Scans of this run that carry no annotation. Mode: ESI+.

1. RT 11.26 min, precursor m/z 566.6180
158.959,"15" | 191.182,"21" | 254.281,"54" | 256.260,"31" | 268.296,"21" | 282.312,"100" | 283.318,"28" | 284.292,"17"
284.314,"24" | 287.316,"22" | 295.228,"15" | 301.142,"16" | 410.425,"24" | 410.451,"19" | 424.450,"19" | 450.497,"23"
496.541,"16" | 510.561,"54" | 511.560,"30" | 532.370,"16" | 564.513,"16" | 564.603,"23"

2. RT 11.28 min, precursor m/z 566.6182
94.083,"12" | 149.019,"11" | 149.095,"11" | 225.240,"11" | 240.263,"16" | 254.282,"14" | 256.264,"11" | 281.301,"16"
282.135,"13" | 282.314,"100" | 283.321,"21" | 284.290,"15" | 284.330,"14" | 285.297,"16" | 297.295,"14" | 396.440,"11"
478.537,"13" | 510.556,"41" | 511.569,"16" | 520.580,"33" | 521.582,"13" | 566.623,"16"

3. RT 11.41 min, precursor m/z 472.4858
99.108,"12" | 104.974,"13" | 113.065,"12" | 116.070,"16" | 119.087,"14" | 124.088,"11" | 133.103,"19" | 135.094,"15"
137.060,"15" | 177.167,"22" | 207.174,"12" | 209.184,"13" | 233.107,"14" | 241.006,"14" | 298.315,"12" | 403.323,"12"
429.380,"12" | 435.302,"11" | 460.968,"12" | 469.371,"13" | 469.544,"14" | 472.487,"100"

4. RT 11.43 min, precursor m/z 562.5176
97.065,"14" | 111.121,"13" | 125.140,"16" | 150.100,"14" | 178.997,"12" | 205.082,"14" | 207.137,"14" | 245.224,"12"
247.902,"12" | 251.168,"13" | 254.290,"19" | 268.291,"12" | 270.307,"17" | 282.027,"18" | 282.283,"16" | 282.316,"18"
315.227,"13" | 321.209,"13" | 366.767,"14" | 385.329,"15" | 401.286,"14" | 562.520,"100"

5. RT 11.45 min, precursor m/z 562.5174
120.078,"9" | 149.026,"10" | 181.134,"11" | 207.174,"9" | 232.901,"9" | 263.237,"9" | 264.273,"10" | 271.322,"9"
282.315,"30" | 286.302,"10" | 296.331,"18" | 301.172,"14" | 381.170,"9" | 447.384,"9" | 478.546,"14" | 517.487,"9"
520.578,"12" | 538.533,"9" | 559.383,"9" | 559.905,"9" | 560.476,"9" | 562.518,"100"

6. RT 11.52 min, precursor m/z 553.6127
226.254,"8" | 252.271,"23" | 253.272,"12" | 254.286,"45" | 255.286,"14" | 264.270,"100" | 265.272,"21" | 268.298,"14"
270.281,"12" | 278.285,"8" | 282.279,"26" | 282.317,"56" | 283.319,"16" | 286.313,"7" | 311.295,"9" | 464.523,"18"
492.551,"7" | 535.553,"6" | 550.589,"7" | 550.630,"12" | 551.593,"6" | 553.612,"8"

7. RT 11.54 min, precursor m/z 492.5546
97.075,"24" | 106.072,"20" | 135.116,"20" | 151.074,"19" | 166.099,"21" | 183.117,"25" | 198.221,"23" | 226.222,"22"
226.250,"30" | 268.309,"25" | 270.320,"21" | 296.326,"21" | 325.357,"22" | 327.199,"24" | 377.273,"22" | 446.306,"19"
458.776,"21" | 476.541,"20" | 478.534,"22" | 489.349,"19" | 490.542,"23" | 492.552,"100"

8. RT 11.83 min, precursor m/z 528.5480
125.073,"14" | 125.135,"14" | 141.120,"15" | 210.892,"14" | 229.112,"14" | 236.109,"16" | 254.281,"22" | 255.285,"22"
256.277,"13" | 260.870,"13" | 273.134,"13" | 283.314,"39" | 283.346,"12" | 284.321,"26" | 286.248,"13" | 307.026,"13"
336.323,"14" | 397.210,"13" | 480.948,"13" | 525.594,"16" | 526.542,"24" | 528.548,"100"

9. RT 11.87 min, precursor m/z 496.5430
133.087,"11" | 142.161,"11" | 163.101,"13" | 198.221,"12" | 218.106,"10" | 226.251,"27" | 238.279,"11" | 240.267,"24"
242.207,"11" | 254.283,"70" | 255.288,"19" | 270.279,"10" | 282.309,"12" | 283.315,"11" | 315.181,"13" | 452.480,"23"
453.483,"25" | 478.188,"10" | 478.534,"12" | 493.551,"32" | 494.563,"100" | 496.542,"94"

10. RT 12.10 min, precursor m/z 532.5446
124.088,"13" | 148.040,"12" | 158.957,"10" | 167.096,"9" | 221.220,"10" | 264.277,"11" | 291.227,"9" | 303.107,"9"
332.413,"10" | 340.328,"10" | 353.242,"10" | 359.215,"9" | 424.988,"9" | 449.214,"12" | 474.372,"10" | 485.432,"10"
490.112,"11" | 499.175,"10" | 529.452,"9" | 530.455,"9" | 530.543,"10" | 532.545,"100"

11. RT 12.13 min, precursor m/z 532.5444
111.114,"10" | 114.980,"10" | 121.065,"13" | 124.086,"14" | 125.082,"11" | 134.020,"13" | 170.965,"12" | 191.033,"9"
203.083,"10" | 217.086,"11" | 247.198,"10" | 251.010,"10" | 257.218,"10" | 260.281,"12" | 274.938,"12" | 277.144,"13"
278.002,"10" | 307.159,"10" | 331.182,"12" | 488.353,"10" | 517.486,"14" | 532.547,"100"

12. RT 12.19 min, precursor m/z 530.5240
124.088,"18" | 133.098,"24" | 137.134,"19" | 163.032,"18" | 171.047,"20" | 189.010,"21" | 191.133,"23" | 212.975,"20"
216.918,"19" | 260.947,"19" | 273.183,"21" | 301.126,"20" | 308.319,"20" | 323.292,"25" | 324.368,"18" | 325.235,"18"
340.106,"18" | 345.250,"19" | 347.203,"19" | 485.404,"19" | 528.545,"99" | 530.519,"100"

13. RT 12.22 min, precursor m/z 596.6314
55.958,"17" | 226.247,"28" | 229.156,"18" | 249.167,"21" | 254.281,"83" | 255.281,"26" | 264.263,"27" | 268.298,"55"
282.311,"100" | 283.314,"32" | 286.296,"17" | 302.133,"18" | 324.321,"17" | 436.495,"24" | 492.545,"81" | 493.548,"18"
494.565,"20" | 506.563,"18" | 538.593,"79" | 539.578,"18" | 540.561,"18" | 594.647,"21"

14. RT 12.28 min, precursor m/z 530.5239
124.092,"10" | 133.093,"10" | 137.099,"11" | 150.065,"11" | 153.129,"9" | 180.112,"11" | 227.030,"8" | 231.119,"8"
277.103,"9" | 284.293,"9" | 343.159,"9" | 405.267,"8" | 419.435,"9" | 430.156,"8" | 487.380,"8" | 516.547,"10"
528.209,"9" | 528.346,"12" | 528.438,"8" | 528.543,"48" | 528.684,"9" | 530.521,"100"

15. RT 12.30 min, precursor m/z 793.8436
120.965,"9" | 131.071,"10" | 157.204,"11" | 184.068,"8" | 198.073,"8" | 203.064,"9" | 283.248,"10" | 284.165,"9"
289.150,"10" | 299.004,"9" | 367.316,"8" | 371.117,"11" | 378.065,"9" | 482.523,"9" | 491.330,"12" | 508.539,"100"
509.544,"60" | 510.552,"21" | 522.595,"13" | 553.597,"9" | 627.526,"9" | 667.545,"10"

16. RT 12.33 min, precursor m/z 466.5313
98.920,"4" | 109.101,"4" | 121.101,"4" | 123.056,"4" | 134.014,"4" | 137.136,"4" | 173.034,"4" | 214.251,"3"
230.256,"4" | 240.268,"4" | 242.240,"4" | 242.283,"7" | 261.104,"4" | 268.290,"4" | 287.162,"4" | 291.181,"4"
296.326,"6" | 299.823,"4" | 321.175,"4" | 418.397,"4" | 464.356,"5" | 466.532,"100"

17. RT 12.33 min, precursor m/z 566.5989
142.951,"16" | 190.112,"14" | 226.254,"15" | 239.255,"16" | 254.279,"21" | 255.289,"21" | 264.269,"16" | 268.298,"36"
282.273,"20" | 282.311,"100" | 283.201,"15" | 283.316,"36" | 307.317,"15" | 311.296,"15" | 464.518,"24" | 492.556,"24"
493.543,"20" | 508.534,"15" | 510.563,"43" | 511.563,"27" | 520.580,"37" | 564.081,"14"

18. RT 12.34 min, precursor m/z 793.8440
132.104,"10" | 149.951,"12" | 164.011,"20" | 198.970,"13" | 223.124,"11" | 226.951,"12" | 259.104,"17" | 287.194,"17"
288.194,"17" | 319.105,"12" | 321.236,"12" | 463.526,"10" | 488.148,"13" | 508.541,"100" | 509.544,"66" | 509.620,"12"
510.552,"27" | 511.572,"12" | 522.590,"24" | 591.501,"19" | 617.521,"12" | 791.638,"11"

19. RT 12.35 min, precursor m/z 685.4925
111.118,"18" | 121.075,"11" | 124.082,"16" | 156.184,"16" | 172.073,"14" | 174.050,"12" | 176.117,"13" | 176.149,"15"
179.094,"14" | 211.200,"15" | 254.108,"14" | 254.282,"14" | 258.266,"13" | 292.166,"11" | 295.102,"14" | 361.314,"11"
363.217,"12" | 617.508,"100" | 617.583,"11" | 618.517,"24" | 619.516,"18" | 648.255,"15"

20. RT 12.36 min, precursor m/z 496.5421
132.100,"9" | 140.146,"9" | 219.110,"9" | 226.246,"11" | 240.268,"16" | 242.248,"9" | 242.281,"9" | 243.290,"9"
254.282,"53" | 268.298,"14" | 270.329,"11" | 272.299,"12" | 282.314,"15" | 284.327,"9" | 341.214,"9" | 349.132,"11"
426.454,"9" | 464.506,"11" | 465.519,"9" | 478.521,"12" | 494.560,"78" | 496.542,"100"

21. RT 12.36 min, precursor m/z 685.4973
90.976,"10" | 124.089,"10" | 181.121,"17" | 265.264,"11" | 266.291,"11" | 312.289,"14" | 327.220,"11" | 337.183,"10"
347.132,"10" | 355.174,"11" | 374.225,"11" | 521.611,"10" | 559.802,"11" | 592.637,"11" | 600.171,"14" | 609.042,"14"
617.508,"100" | 618.511,"43" | 619.516,"25" | 660.280,"10" | 682.613,"18" | 683.605,"14"

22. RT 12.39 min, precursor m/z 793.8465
173.086,"6" | 209.111,"9" | 216.929,"7" | 226.250,"6" | 261.095,"7" | 269.157,"6" | 288.191,"11" | 335.262,"6"
465.535,"6" | 466.540,"6" | 473.413,"8" | 482.548,"9" | 504.234,"8" | 508.542,"100" | 508.618,"9" | 509.116,"6"
509.545,"34" | 510.548,"10" | 511.567,"10" | 522.584,"6" | 643.532,"6" | 791.783,"6"

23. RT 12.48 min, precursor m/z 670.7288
123.140,"16" | 124.111,"33" | 158.990,"14" | 163.125,"12" | 165.138,"21" | 166.126,"83" | 166.168,"17" | 191.134,"12"
209.111,"12" | 222.161,"11" | 242.163,"11" | 286.355,"11" | 312.351,"12" | 318.363,"11" | 341.128,"15" | 346.395,"13"
388.418,"12" | 466.253,"13" | 475.294,"14" | 508.613,"11" | 522.671,"15" | 670.724,"100"

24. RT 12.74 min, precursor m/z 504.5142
95.081,"18" | 110.071,"14" | 116.082,"15" | 139.086,"13" | 166.088,"12" | 220.168,"17" | 241.133,"16" | 242.279,"14"
256.262,"17" | 333.298,"14" | 334.283,"16" | 380.258,"14" | 405.199,"13" | 409.451,"14" | 443.323,"14" | 457.293,"13"
460.389,"17" | 461.353,"13" | 501.421,"13" | 502.308,"13" | 502.512,"14" | 504.513,"100"

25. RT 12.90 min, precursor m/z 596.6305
154.001,"27" | 221.219,"18" | 226.248,"21" | 254.284,"85" | 255.293,"22" | 268.297,"45" | 269.298,"19" | 275.141,"23"
280.149,"17" | 282.310,"100" | 311.301,"20" | 492.550,"85" | 493.550,"22" | 494.559,"37" | 495.565,"28" | 510.550,"26"
536.604,"18" | 538.588,"59" | 539.593,"37" | 558.559,"25" | 578.668,"18" | 596.625,"22"

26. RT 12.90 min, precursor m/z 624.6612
102.066,"5" | 157.861,"5" | 247.235,"6" | 252.268,"16" | 252.302,"6" | 254.282,"21" | 264.266,"100" | 265.268,"27"
266.270,"5" | 278.979,"6" | 282.275,"23" | 282.315,"26" | 283.329,"5" | 315.342,"5" | 370.287,"5" | 492.545,"8"
511.563,"7" | 520.574,"9" | 521.579,"8" | 538.589,"5" | 605.595,"7" | 624.666,"5"

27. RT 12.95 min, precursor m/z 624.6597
198.032,"6" | 226.836,"5" | 252.271,"10" | 254.283,"19" | 262.861,"5" | 264.267,"100" | 265.271,"23" | 266.273,"8"
270.315,"7" | 282.276,"18" | 282.311,"28" | 283.281,"7" | 283.317,"14" | 329.180,"6" | 492.547,"8" | 509.556,"5"
510.558,"8" | 520.575,"7" | 521.578,"7" | 606.648,"5" | 622.035,"10" | 622.680,"6"

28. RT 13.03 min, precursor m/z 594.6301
207.031,"15" | 226.253,"15" | 254.282,"83" | 268.300,"40" | 272.299,"17" | 282.312,"100" | 283.321,"25" | 296.329,"19"
310.302,"22" | 312.317,"15" | 323.050,"15" | 464.520,"20" | 482.520,"21" | 492.552,"57" | 493.560,"18" | 494.561,"22"
509.607,"15" | 520.583,"18" | 536.582,"30" | 537.581,"16" | 538.589,"19" | 539.593,"32"

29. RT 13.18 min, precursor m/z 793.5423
98.987,"7" | 126.082,"8" | 142.028,"7" | 162.954,"6" | 166.097,"6" | 170.175,"9" | 184.073,"100" | 185.075,"10"
198.979,"9" | 226.947,"7" | 340.851,"6" | 384.848,"9" | 464.833,"6" | 544.688,"7" | 586.552,"6" | 605.554,"6"
652.549,"6" | 666.481,"22" | 667.473,"6" | 725.554,"32" | 725.848,"7" | 726.553,"14"

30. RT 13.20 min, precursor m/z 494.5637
119.149,"9" | 124.088,"6" | 125.073,"6" | 163.050,"6" | 163.945,"9" | 186.911,"6" | 204.919,"7" | 207.130,"7"
218.126,"7" | 226.956,"11" | 230.093,"7" | 242.281,"11" | 244.871,"8" | 252.078,"6" | 270.336,"6" | 281.882,"8"
291.148,"8" | 302.106,"6" | 312.079,"7" | 320.122,"8" | 379.184,"6" | 494.560,"100"

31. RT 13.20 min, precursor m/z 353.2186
124.085,"37" | 124.997,"24" | 125.069,"12" | 134.109,"13" | 140.069,"11" | 148.086,"80" | 148.979,"16" | 149.090,"22"
157.861,"13" | 160.087,"12" | 172.087,"18" | 184.072,"56" | 185.078,"12" | 185.138,"14" | 189.113,"14" | 230.139,"100"
231.144,"13" | 231.177,"15" | 254.137,"16" | 255.169,"13" | 264.269,"35" | 296.159,"15"

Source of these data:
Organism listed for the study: Pseudomonas aeruginosa group
MS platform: maXis
This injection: health: cystic fibrosis; material: sputum culture in artificial CF medium; setting: pH 85
Study: WinCF pH Experiments
Accession: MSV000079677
